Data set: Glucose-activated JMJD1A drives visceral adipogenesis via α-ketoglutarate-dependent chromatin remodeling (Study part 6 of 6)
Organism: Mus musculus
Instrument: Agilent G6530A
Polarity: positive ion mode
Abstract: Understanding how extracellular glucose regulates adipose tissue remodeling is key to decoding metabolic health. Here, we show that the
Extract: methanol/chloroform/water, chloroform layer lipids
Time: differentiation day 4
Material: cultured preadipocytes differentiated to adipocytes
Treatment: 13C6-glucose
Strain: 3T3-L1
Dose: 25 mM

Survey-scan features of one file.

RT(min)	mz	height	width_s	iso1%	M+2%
0.20	171.150	1.9e3	10	-	-
0.36	171.147	1.6e3	9	-	-
0.38	405.009	3.3e3	3	-	-
0.39	204.088	6.5e3	3	-	-
0.39	144.065	1.4e3	3	-	-
0.41	308.092	1.5e5	3	8	11
0.41	179.048	3.6e3	3	-	-
0.41	312.102	3.1e3	3	-	-
0.41	335.075	2.8e3	4	-	-
0.43	220.118	7.0e4	3	7	-
0.43	503.146	1.5e4	2	15	18
0.43	664.117	3.8e3	4	25	14
0.44	342.134	7.9e4	3	-	-
0.44	196.063	3.8e4	3	6	-
0.44	134.046	1.1e4	4	-	-
0.44	137.054	4.4e3	3	-	-
0.44	136.052	2.9e3	5	-	-
0.45	147.076	9.2e5	3	-	-
0.45	130.052	5.8e5	3	4	-
0.45	258.112	8.8e4	3	6	-
0.45	149.084	5.9e4	3	-	-
0.45	134.059	1.0e4	4	-	-
0.45	327.134	9.4e3	3	-	-
0.45	102.056	7.8e3	3	-	-
0.45	152.092	6.4e3	3	-	-
0.45	332.145	2.0e3	3	-	-
0.45	261.122	1.5e3	5	-	-
0.46	132.078	6.2e5	3	-	-
0.46	183.088	4.5e5	3	-	-
0.46	165.076	2.2e5	3	5	1
0.46	129.055	1.2e5	3	-	-
0.46	111.045	3.6e4	4	8	-
0.46	118.087	1.8e4	4	-	-
0.46	126.021	1.8e4	3	3	-
0.46	184.088	1.7e4	3	18	-
0.46	162.112	1.6e4	4	8	-
0.46	116.072	1.5e4	3	-	-
0.46	133.060	1.5e4	5	-	-
0.46	101.070	1.2e4	3	-	-
0.46	120.067	8.3e3	3	-	-
0.46	182.048	8.1e3	3	-	-
0.46	182.080	6.2e3	3	-	-
0.46	110.027	5.7e3	3	-	-
0.46	135.066	4.3e3	3	-	-
0.46	117.056	3.9e3	5	-	-
0.46	229.119	3.1e3	3	-	-
0.46	114.065	2.9e3	3	-	-
0.46	103.041	2.4e3	5	-	-
0.46	106.051	2.3e3	3	-	-
0.46	103.077	1.6e3	3	-	-
0.46	100.047	1.3e3	4	-	-
0.46	206.129	1.2e3	4	-	-
0.47	169.060	1.5e4	2	-	-
0.47	200.113	1.0e4	4	7	-
0.47	218.047	9.5e3	3	-	-
0.47	234.018	9.4e3	3	-	-
0.47	218.139	7.2e3	3	12	-
0.47	400.123	6.8e3	3	-	-
0.47	146.116	4.2e3	4	-	-
0.47	204.123	2.7e3	3	-	-
0.47	395.132	2.4e3	3	-	-
0.47	411.106	2.1e3	2	-	-
0.47	151.049	2.1e3	2	-	-
0.47	171.064	1.7e3	3	-	-
0.47	241.155	1.2e3	3	-	-
0.48	205.069	2.1e6	3	4	1
0.48	170.031	1.0e4	2	5	-
0.48	154.057	7.0e3	3	-	-
0.48	280.091	4.7e3	3	-	-
0.48	387.147	4.3e3	3	-	-
0.48	242.101	3.9e3	3	-	-
0.49	221.044	1.1e6	4	4	5
0.49	296.065	1.3e4	3	9	7
0.49	140.067	3.2e3	3	-	-
0.50	156.043	3.6e3	5	8	10
0.50	222.989	1.9e3	4	-	-
0.50	200.069	1.4e3	3	-	-
0.52	137.072	1.7e5	5	5	-
0.52	104.108	2.5e4	4	6	-
0.52	122.924	1.6e3	3	-	-
0.57	132.101	3.3e3	7	-	-
0.58	170.031	2.5e3	5	-	-
0.59	449.062	2.9e3	3	-	-
0.59	195.123	2.3e3	5	-	-
0.59	232.155	1.4e3	3	-	-
0.60	166.086	1.0e4	3	-	-
0.60	160.134	7.8e3	3	-	-
0.60	120.081	6.4e3	3	-	-
0.60	101.061	1.8e3	5	-	-
0.60	243.054	1.2e3	2	-	-
0.61	184.073	7.3e3	10	-	-
0.61	308.996	3.0e3	3	-	-
0.61	188.071	2.5e3	3	-	-
0.62	250.111	2.2e4	3	12	-
0.62	233.082	1.3e4	3	11	4
0.62	156.076	3.2e3	9	13	-
0.62	271.040	2.5e3	3	-	-
0.65	298.096	2.7e3	3	-	-
0.66	175.117	7.8e3	9	10	-
0.68	147.113	1.4e3	11	-	-
0.69	410.110	2.8e3	27	-	-
0.69	412.109	1.9e3	27	-	-
0.73	411.107	1.5e4	25	-	-
0.73	413.106	1.3e3	27	-	-
0.77	224.128	3.4e3	445	-	-
0.80	601.170	1.8e3	27	-	-
0.93	395.132	3.8e3	31	18	-
0.99	130.159	1.6e3	17	-	-
0.99	206.071	1.2e3	14	-	-
1.39	373.150	1.6e3	10	18	-
1.55	207.160	1.7e3	3	15	-
1.71	251.186	2.1e4	5	10	2
1.71	268.211	6.8e3	5	14	-
1.71	195.123	1.3e3	224	21	-
1.72	171.150	3.0e3	62	-	-
2.02	386.270	1.2e3	52	-	-
2.23	223.065	3.8e3	7	-	-
2.24	223.063	3.8e3	5	18	-
2.35	194.118	1.3e3	476	-	-
2.56	279.160	1.3e3	66	-	-
2.66	279.158	1.4e3	8	-	-
2.89	625.276	4.6e3	4	31	8
3.42	249.203	2.1e3	8	20	-
3.58	394.346	6.0e3	127	-	-
3.59	393.286	1.1e5	4	15	2
3.59	376.261	1.8e4	4	18	3
3.59	421.314	2.9e3	4	27	-
3.69	625.275	5.9e3	5	33	7
3.75	248.164	1.5e3	29	16	-
3.83	171.148	2.2e3	31	-	-
3.88	609.285	5.1e5	4	26	3
3.88	639.289	1.0e4	5	29	6
3.88	1253.523	2.4e3	3	76	61
3.96	635.296	1.6e3	4	34	-
4.13	415.210	3.7e3	5	31	9
4.13	432.238	1.3e3	5	29	14
4.13	400.286	1.2e3	32	-	-
4.17	579.269	2.5e3	4	41	8
4.52	639.289	1.2e4	3	30	6
4.52	279.161	1.4e3	5	-	-
4.53	171.149	2.2e3	119	-	-
4.61	191.179	1.2e3	13	20	-
4.67	327.077	1.4e3	7	23	-
4.82	129.101	1.3e3	187	-	-
4.96	360.180	1.5e3	7	27	-
4.97	343.154	1.1e4	7	18	3
4.98	163.076	5.8e4	7	7	1
4.99	105.034	3.2e3	8	9	-
5.04	330.209	1.4e3	7	19	-
5.20	244.263	1.4e3	5	27	-
5.39	149.023	9.0e3	8	7	1
5.39	279.159	6.3e3	10	19	-
5.40	205.085	2.8e3	7	14	-
5.40	301.216	1.2e3	7	27	-
5.43	174.041	1.7e3	4	-	-
5.46	288.288	3.7e3	10	18	-
5.48	344.225	1.4e3	10	-	-
5.50	468.308	2.2e3	5	26	-
5.50	361.220	1.7e3	5	17	-
5.51	195.123	1.6e3	288	-	-
5.59	494.324	1.1e4	4	21	6
5.77	494.324	1.4e4	5	23	5
5.79	497.331	1.5e3	6	35	20
5.87	452.277	3.1e3	5	24	11
5.98	482.324	3.3e3	5	26	16
6.00	514.377	1.5e3	7	23	-
6.02	492.364	1.7e3	9	60	-
6.04	448.290	5.9e3	5	21	6
6.04	129.019	5.0e3	5	6	-
6.05	403.237	2.9e5	4	12	1
6.05	329.159	7.2e4	4	10	2
6.05	361.222	1.0e4	4	18	3
6.05	273.097	6.9e3	5	11	-
6.05	185.082	5.5e3	5	11	-
6.05	139.003	4.5e3	5	5	-
6.05	157.013	4.0e3	5	9	-
6.05	259.154	3.8e3	5	19	6
6.05	217.035	3.5e3	5	10	-
6.05	213.077	3.2e3	5	12	-
6.05	269.139	2.6e3	5	16	-
6.05	425.213	2.6e3	5	23	-
6.05	434.273	1.8e3	7	25	-
6.05	111.008	1.2e3	5	-	-
6.08	470.350	1.6e3	7	19	-
6.11	111.117	4.5e3	5	10	-
6.11	287.220	3.8e3	5	15	-
6.11	304.246	2.3e3	5	-	-
6.12	199.170	6.8e3	5	12	-
6.12	171.149	1.9e3	33	-	-
6.22	496.340	5.2e3	5	19	7
6.26	315.174	2.7e3	5	27	-
6.27	117.070	1.3e3	5	-	-
6.39	499.349	6.5e3	4	47	26
6.40	496.342	2.9e5	4	17	3
6.40	502.358	1.6e3	6	-	-
6.40	503.361	1.2e3	6	-	-
6.50	454.291	9.2e3	5	20	6
6.55	223.097	1.8e3	3	-	-
6.56	301.216	1.3e3	5	20	-
6.57	522.356	2.6e4	5	22	4
6.58	269.139	1.5e3	5	-	-
6.60	343.211	2.4e3	5	27	-
6.63	316.319	1.4e3	7	-	-
6.65	275.256	1.2e3	5	21	-
6.74	482.359	2.0e3	5	30	5
6.77	510.354	5.0e3	5	25	18
6.79	346.291	1.4e3	5	20	-
6.81	329.268	3.9e3	5	23	9
6.81	237.220	1.5e3	5	14	-
6.81	372.285	1.4e3	5	-	-
6.81	332.277	1.2e3	7	-	-
6.84	438.297	1.9e4	4	20	6
6.85	394.347	7.4e3	259	-	-
6.86	514.352	1.3e3	5	-	-
6.92	151.097	1.4e3	318	-	-
6.98	464.313	8.3e3	5	22	6
7.03	242.282	4.0e3	9	-	-
7.12	524.374	2.0e5	5	17	3
7.17	256.263	3.7e3	5	15	-
7.17	218.103	1.5e3	4	14	-
7.17	174.041	1.4e3	4	18	-
7.20	482.324	8.7e3	6	19	6
7.27	329.268	3.8e3	5	23	-
7.27	171.149	2.1e3	42	-	-
7.27	285.222	1.3e3	4	-	-
7.30	369.350	1.3e3	5	-	-
7.35	331.282	4.8e3	5	23	-
7.35	313.272	2.4e3	5	22	12
7.35	374.306	1.6e3	5	26	-
7.36	282.280	1.8e3	5	-	-
7.36	334.292	1.6e3	4	-	-
7.37	424.262	1.4e3	7	27	-
7.50	466.329	4.3e3	6	27	10
7.50	357.299	1.5e3	8	37	13
7.55	391.340	3.1e3	5	19	8
7.55	171.149	2.0e3	54	-	-
7.62	226.180	1.7e3	3	-	-
7.68	270.278	4.6e3	5	18	-
7.78	317.305	2.1e3	4	19	12
7.79	270.316	6.1e3	9	21	2
7.80	228.194	1.6e3	4	-	-
7.84	284.295	6.7e3	5	15	-
7.94	367.335	1.1e4	5	27	5
7.94	385.346	6.0e3	5	28	6
7.94	310.309	2.0e3	60	23	-
7.96	395.349	2.3e3	259	-	-
8.03	401.339	1.2e4	5	23	3
8.08	256.264	3.4e3	5	18	-
8.08	312.325	1.7e3	5	20	-
8.10	386.270	1.9e3	258	28	12
8.12	547.470	8.2e3	6	32	16
8.12	550.480	3.7e3	6	44	25
8.12	336.325	1.8e3	5	24	-
8.13	383.314	1.3e3	5	32	-
8.22	391.288	1.8e6	5	22	2
8.22	149.025	3.2e5	5	5	-
8.22	113.132	6.4e4	5	5	-
8.22	279.159	5.5e4	5	12	1
8.22	167.034	2.6e4	5	8	1
8.22	261.149	1.8e4	5	13	2
8.22	436.340	1.0e4	6	24	4
8.22	435.322	5.1e3	5	-	-
8.22	422.326	2.2e3	5	30	-
8.27	700.573	1.8e3	7	45	12
8.27	1153.714	1.7e3	5	55	23
8.29	371.313	3.4e3	5	20	-
8.30	298.310	9.0e3	5	22	-
8.30	561.486	2.7e3	7	38	24
8.30	171.149	1.9e3	58	-	-
8.31	564.496	1.3e3	6	-	-
8.32	597.485	4.0e3	6	44	15
8.34	311.257	1.6e3	7	-	-
8.39	312.325	2.5e3	7	26	-
8.39	552.495	2.5e3	7	-	-
8.40	549.487	9.2e3	7	34	16
8.40	553.499	1.7e3	5	-	-
8.41	623.502	2.7e3	10	41	-
8.41	218.101	1.5e3	4	13	-
8.42	734.493	5.7e3	7	39	20
8.42	673.527	1.9e3	6	43	15
8.42	737.504	1.2e3	7	-	-
8.45	385.346	1.3e3	5	42	-
8.48	575.502	3.0e4	7	31	10
8.48	578.513	1.1e4	7	39	20
8.48	676.489	3.2e3	6	43	30
8.48	582.525	1.3e3	6	49	-
8.48	679.500	1.2e3	4	68	38
8.50	338.343	1.3e5	4	15	-
8.50	675.674	5.8e3	3	45	10
8.53	599.501	1.6e4	6	34	-
8.53	859.530	1.6e3	6	55	28
8.54	760.511	4.9e3	8	38	16
8.59	691.538	1.4e3	7	48	17
8.60	702.505	1.9e4	5	34	15
8.60	705.513	4.8e3	5	62	30
8.60	708.525	1.6e3	5	-	-
8.60	709.531	1.2e3	5	65	72
8.62	625.519	2.6e4	7	35	-
8.62	628.528	4.6e3	7	31	11
8.62	885.545	2.7e3	8	51	-
8.63	340.357	3.8e3	4	21	-
8.65	687.542	1.7e3	7	47	22
8.65	563.501	1.4e3	11	-	-
8.67	748.510	2.6e3	9	-	-
8.67	400.286	1.3e3	46	-	-
8.69	589.517	2.0e3	8	56	25
8.70	717.552	2.5e4	5	32	8
8.70	284.295	8.3e3	5	21	-
8.70	339.289	3.4e3	8	22	8
8.71	690.504	5.2e3	6	38	44
8.71	694.520	1.8e3	6	68	59
8.71	693.516	1.7e3	6	-	-
8.73	419.314	1.7e3	13	27	-
8.74	613.518	2.0e3	7	45	32
8.77	675.549	6.4e4	5	25	5
8.77	580.527	2.2e3	10	53	34
8.78	750.560	1.2e3	8	53	-
8.80	601.519	3.8e3	17	42	-
8.80	366.373	2.7e3	7	27	8
8.82	678.506	2.4e4	5	29	13
8.83	716.523	4.2e4	5	34	24
8.83	728.527	1.9e4	5	35	12
8.83	719.534	1.0e4	5	-	-
8.83	720.539	8.4e3	5	63	56
8.83	724.547	2.6e3	5	-	-
8.83	731.536	2.6e3	6	57	-
8.83	725.549	2.0e3	5	65	54
8.83	682.520	1.8e3	6	59	57
8.84	752.524	2.1e3	6	51	-
8.85	608.464	2.1e3	5	38	-
8.85	748.543	1.4e3	5	48	-
8.86	577.520	1.7e4	11	31	9
8.87	606.544	3.9e3	7	39	17
8.88	603.532	1.9e4	7	37	10
8.91	701.562	2.7e5	5	30	5
8.91	762.532	2.7e4	9	32	9
8.96	704.529	7.0e5	6	36	12
8.96	708.540	4.8e4	5	42	45
8.96	778.541	1.5e4	5	35	10
8.96	712.548	1.1e4	5	62	-
8.96	717.548	2.4e3	5	-	-
8.97	627.537	2.8e4	6	34	10
8.97	781.547	1.7e3	7	46	25
8.98	887.560	2.4e3	8	63	17
8.98	463.376	1.2e3	5	32	-
8.99	788.544	3.4e3	11	44	16
9.02	812.542	1.6e3	11	50	-
9.03	689.558	4.0e4	4	29	6
9.03	836.543	3.8e3	10	45	-
9.06	721.571	1.4e3	9	-	-
9.07	776.545	1.3e3	23	52	-
9.09	730.544	2.3e6	8	46	16
9.09	733.553	3.9e5	7	56	23
9.09	736.559	8.6e4	6	67	54
9.09	1460.070	8.1e4	5	88	39
9.09	692.522	1.1e4	7	37	21
9.09	745.584	2.7e3	7	50	52
9.11	719.571	2.0e4	9	33	-
9.11	696.536	1.5e3	7	65	-
9.17	754.538	4.5e3	7	41	-
9.17	429.371	3.0e3	5	29	5
9.18	838.556	3.1e3	11	56	17
9.21	814.558	1.2e3	15	52	-
9.23	368.351	1.5e3	5	29	-
9.24	804.554	1.3e4	6	40	11
9.24	1448.068	2.0e3	7	98	62
9.24	807.562	1.6e3	7	48	-
9.25	688.494	1.4e5	5	27	7
9.25	692.506	4.6e3	5	45	52
9.25	1406.015	2.1e3	5	81	56
9.25	696.519	1.8e3	6	63	-
9.25	1375.968	1.2e3	4	86	45
9.26	718.541	7.1e5	6	37	18
9.26	722.557	8.5e4	5	54	52
9.26	1436.062	2.6e3	5	99	68
9.32	629.550	5.2e3	7	39	14
9.32	759.565	4.8e3	8	47	27
9.32	605.548	3.2e3	15	38	19
9.33	756.555	5.6e4	7	35	10
9.33	427.377	3.2e4	5	19	2
9.33	783.564	3.8e3	7	44	-
9.33	531.407	3.0e3	5	32	-
9.33	444.403	2.2e3	6	26	-
9.34	185.116	1.6e3	5	-	-
9.34	1421.098	1.4e3	5	64	43
9.36	703.580	1.4e6	7	41	7
9.36	167.034	3.0e3	15	10	-
9.36	279.160	2.2e3	15	-	-
9.37	1406.137	4.1e3	5	79	30
9.38	155.072	1.9e3	4	-	-
9.39	1447.113	1.7e3	4	84	51
9.40	1409.112	1.3e3	4	101	50
9.42	750.574	8.8e3	6	71	55
9.42	762.506	6.9e3	7	50	-
9.43	744.558	2.6e5	7	33	11
9.43	747.568	2.6e4	7	75	37
9.43	676.490	2.0e3	7	36	-
9.43	755.591	2.0e3	7	-	-
9.43	1450.087	1.2e3	7	-	-
9.44	706.543	3.0e5	7	29	8
